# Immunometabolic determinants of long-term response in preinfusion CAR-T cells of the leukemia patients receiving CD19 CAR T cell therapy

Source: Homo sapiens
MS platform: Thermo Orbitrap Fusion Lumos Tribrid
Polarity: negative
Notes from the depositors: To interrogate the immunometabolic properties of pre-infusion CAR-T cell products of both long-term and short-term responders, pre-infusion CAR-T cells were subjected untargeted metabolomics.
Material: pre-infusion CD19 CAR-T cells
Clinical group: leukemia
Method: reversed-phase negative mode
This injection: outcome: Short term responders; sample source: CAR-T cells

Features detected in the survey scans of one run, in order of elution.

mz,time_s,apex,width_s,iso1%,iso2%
542.9898,541,5.1e4,9,-,-
375.0257,541,4.7e4,4,-,-
531.0471,541,4.7e4,6,-,-
455.0334,541,4.4e4,10,-,-
743.0341,542,6.5e4,5,-,-
242.9876,543,5.4e4,9,-,-
725.0446,544,7.8e4,6,-,-
201.3519,544,2.1e5,4,-,-
202.8096,544,1.9e5,4,-,-
192.9903,544,7.8e4,10,-,-
569.0048,544,6.3e4,8,-,-
319.0197,544,5.7e4,10,-,-
230.9879,545,5.0e4,9,-,-
679.0591,545,4.4e4,5,-,-
591.0088,546,5.3e4,5,-,-
253.0104,546,5.1e4,5,-,-
486.9840,546,5.0e4,7,-,-
441.0366,546,4.8e4,2,-,-
202.1367,546,1.2e5,6,-,-
178.2919,546,8.0e4,5,-,-
581.0054,546,6.4e4,16,-,-
693.0378,547,6.7e4,7,-,-
593.0252,547,5.0e4,5,-,-
201.6868,548,2.9e5,8,-,-
236.9964,548,5.3e4,9,-,-
256.8468,548,5.0e4,41,-,-
460.9869,548,4.6e4,8,-,-
665.0439,549,4.8e4,6,-,-
489.0371,549,4.5e4,7,-,-
528.3107,549,1.4e5,3,-,-
126.9052,549,5.6e4,43,-,-
261.0161,549,5.5e4,14,-,-
270.9816,549,4.9e4,7,-,-
603.0095,550,4.5e4,3,-,-
184.9166,551,5.4e4,80,-,-
202.1118,552,2.0e5,14,-,-
201.9996,552,2.0e5,12,-,-
202.0403,552,1.7e5,4,-,-
605.0050,552,7.8e4,20,-,-
573.0380,552,6.7e4,4,-,-
